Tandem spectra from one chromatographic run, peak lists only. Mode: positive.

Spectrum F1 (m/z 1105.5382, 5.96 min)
227.1052   4 / 636.8643   4 / 745.4756   3 / 779.3044   3 / 848.3930   4 / 966.9426   4 / 990.5289   5 / 1000.4606   3 / 1084.5475   8 / 1105.5353   100

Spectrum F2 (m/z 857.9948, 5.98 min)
217.1318   8 / 231.1709   9 / 308.2001   16 / 344.1757   19 / 367.2865   8 / 377.2211   9 / 473.2752   100 / 474.2825   28 / 537.3021   8 / 572.3452   7

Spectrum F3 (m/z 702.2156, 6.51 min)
223.0627   45 / 285.0096   23 / 299.0602   43 / 341.0170   18 / 355.0679   100 / 356.0704   29 / 357.0654   15 / 359.0263   28 / 371.1006   26 / 429.0892   25

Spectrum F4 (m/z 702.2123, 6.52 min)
223.0631   55 / 281.0507   21 / 285.0089   32 / 299.0615   42 / 341.0164   20 / 355.0684   100 / 356.0681   29 / 359.0285   36 / 371.0998   24 / 429.0893   27

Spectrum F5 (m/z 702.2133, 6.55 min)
223.0634   37 / 225.0432   16 / 285.0096   33 / 299.0604   34 / 341.0173   15 / 355.0711   100 / 356.0712   28 / 359.0282   34 / 371.1007   18 / 429.0865   20

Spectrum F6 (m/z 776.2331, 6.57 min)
223.0634   38 / 225.0446   24 / 281.0508   19 / 285.0063   30 / 299.0596   46 / 341.0182   29 / 355.0699   100 / 356.0687   30 / 359.0249   36 / 371.1010   32

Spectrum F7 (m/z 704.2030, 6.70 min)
223.0617   59 / 224.0654   18 / 225.0428   20 / 266.9948   21 / 285.0057   22 / 299.0616   55 / 355.0691   100 / 356.0665   58 / 357.0712   25 / 359.0250   52

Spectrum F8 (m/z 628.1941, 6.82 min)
223.0625   52 / 225.0430   34 / 266.9987   20 / 281.0517   20 / 285.0105   45 / 299.0622   55 / 355.0697   100 / 356.0715   31 / 357.0672   22 / 359.0305   25

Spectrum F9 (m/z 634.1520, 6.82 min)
167.0532   11 / 224.0654   24 / 227.0417   14 / 281.0503   12 / 283.0477   12 / 300.0598   14 / 301.0592   21 / 357.0689   26 / 358.0667   30 / 634.1564   100

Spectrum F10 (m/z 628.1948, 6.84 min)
223.0630   40 / 225.0437   26 / 266.9976   17 / 285.0056   44 / 299.0619   49 / 300.0599   25 / 355.0685   100 / 356.0711   41 / 359.0333   29 / 371.1017   15

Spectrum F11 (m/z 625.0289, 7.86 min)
331.9520   2 / 393.9701   3 / 455.9852   3 / 475.9935   3 / 477.9904   5 / 540.0044   12 / 541.0084   3 / 558.0160   4 / 622.0286   100 / 623.0312   32

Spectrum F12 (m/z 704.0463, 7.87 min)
135.0075   4 / 167.0307   4 / 203.0618   6 / 405.2211   4 / 480.4074   4 / 502.9829   4 / 575.1213   4 / 622.0125   4 / 644.0146   100 / 645.0169   10

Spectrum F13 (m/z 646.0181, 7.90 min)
198.8633   6 / 250.9402   6 / 351.9127   6 / 405.7894   7 / 418.8760   6 / 430.0738   5 / 441.8588   8 / 643.9525   13 / 644.0149   100 / 646.0234   8

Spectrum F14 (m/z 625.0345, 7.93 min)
393.9691   3 / 413.9800   2 / 455.9898   3 / 475.9944   3 / 477.9898   5 / 540.0057   13 / 541.0083   2 / 558.0196   4 / 622.0269   100 / 623.0308   32

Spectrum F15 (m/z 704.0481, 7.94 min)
226.0165   6 / 274.8770   5 / 280.9680   5 / 300.9221   5 / 440.8962   4 / 466.8742   5 / 500.8639   5 / 602.0164   12 / 644.0109   100 / 645.0132   6

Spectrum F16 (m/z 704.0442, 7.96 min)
328.8364   7 / 392.8102   8 / 412.8054   6 / 486.9004   6 / 534.9199   6 / 602.0176   8 / 622.0576   6 / 644.0033   100 / 645.0104   20 / 646.0105   6

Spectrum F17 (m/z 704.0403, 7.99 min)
176.0703   7 / 308.7872   7 / 339.9861   6 / 355.1917   6 / 479.9496   5 / 494.8441   6 / 504.8723   7 / 608.0965   7 / 644.0057   100 / 645.0281   12

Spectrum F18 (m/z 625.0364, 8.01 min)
393.9682   3 / 413.9772   3 / 455.9862   2 / 475.9962   3 / 477.9902   5 / 540.0065   11 / 541.0093   3 / 558.0181   5 / 622.0303   100 / 623.0327   34

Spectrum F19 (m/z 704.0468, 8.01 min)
84.0825   5 / 289.9552   6 / 357.9316   5 / 393.0394   5 / 500.7527   5 / 534.2617   5 / 602.0170   9 / 644.0115   100 / 645.0197   26 / 646.0057   8

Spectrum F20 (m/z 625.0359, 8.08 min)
393.9702   3 / 415.9704   2 / 455.9889   3 / 475.9937   4 / 477.9911   6 / 540.0079   14 / 541.0110   4 / 558.0159   4 / 622.0284   100 / 623.0318   36

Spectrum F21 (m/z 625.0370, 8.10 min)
331.9527   2 / 393.9712   3 / 455.9878   2 / 475.9910   3 / 477.9887   5 / 540.0069   12 / 541.0078   3 / 558.0184   4 / 622.0302   100 / 623.0336   33

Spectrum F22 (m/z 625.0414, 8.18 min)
393.9729   3 / 415.9727   2 / 455.9879   3 / 475.9940   3 / 477.9903   4 / 540.0063   14 / 541.0105   4 / 558.0167   4 / 622.0295   100 / 623.0324   33

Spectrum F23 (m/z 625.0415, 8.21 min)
393.9701   3 / 415.9721   2 / 455.9890   2 / 475.9930   3 / 477.9912   5 / 540.0065   12 / 541.0102   3 / 558.0174   4 / 622.0298   100 / 623.0330   32

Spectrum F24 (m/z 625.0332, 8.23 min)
393.9683   3 / 413.9792   2 / 455.9854   3 / 475.9931   3 / 477.9900   5 / 540.0068   13 / 541.0097   3 / 558.0156   4 / 622.0290   100 / 623.0325   34

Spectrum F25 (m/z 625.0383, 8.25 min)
393.9707   3 / 413.9769   2 / 455.9891   2 / 475.9936   3 / 477.9878   4 / 540.0048   13 / 541.0065   3 / 558.0165   4 / 622.0278   100 / 623.0310   35

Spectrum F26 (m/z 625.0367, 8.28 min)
393.9709   3 / 413.9773   2 / 455.9873   3 / 475.9907   3 / 477.9895   5 / 540.0061   13 / 541.0070   3 / 558.0191   5 / 622.0286   100 / 623.0324   35

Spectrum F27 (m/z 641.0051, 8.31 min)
132.0838   36 / 267.9093   29 / 334.9927   31 / 354.9347   29 / 393.9742   27 / 445.7987   34 / 602.0196   100 / 621.9745   34

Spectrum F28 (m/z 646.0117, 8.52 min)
228.8857   6 / 259.9655   6 / 278.9876   6 / 348.0358   6 / 387.0091   8 / 424.7296   6 / 491.9703   6 / 643.9464   12 / 644.0113   100 / 646.0157   8

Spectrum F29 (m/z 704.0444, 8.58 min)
177.0463   6 / 330.8745   6 / 336.9420   6 / 412.8256   7 / 423.0106   6 / 602.0297   11 / 643.9518   9 / 644.0117   100 / 645.0042   18 / 683.9787   7

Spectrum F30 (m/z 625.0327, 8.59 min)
393.9687   4 / 413.9769   2 / 455.9874   3 / 475.9938   3 / 477.9900   4 / 540.0059   13 / 541.0085   3 / 558.0191   4 / 622.0293   100 / 623.0325   34

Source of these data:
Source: Staphylococcus aureus
Mass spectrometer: impact
Run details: medium: RPMI + 10% LB; method: positive polarity, MS2; strain: LAC; time: 3.0 h
Title: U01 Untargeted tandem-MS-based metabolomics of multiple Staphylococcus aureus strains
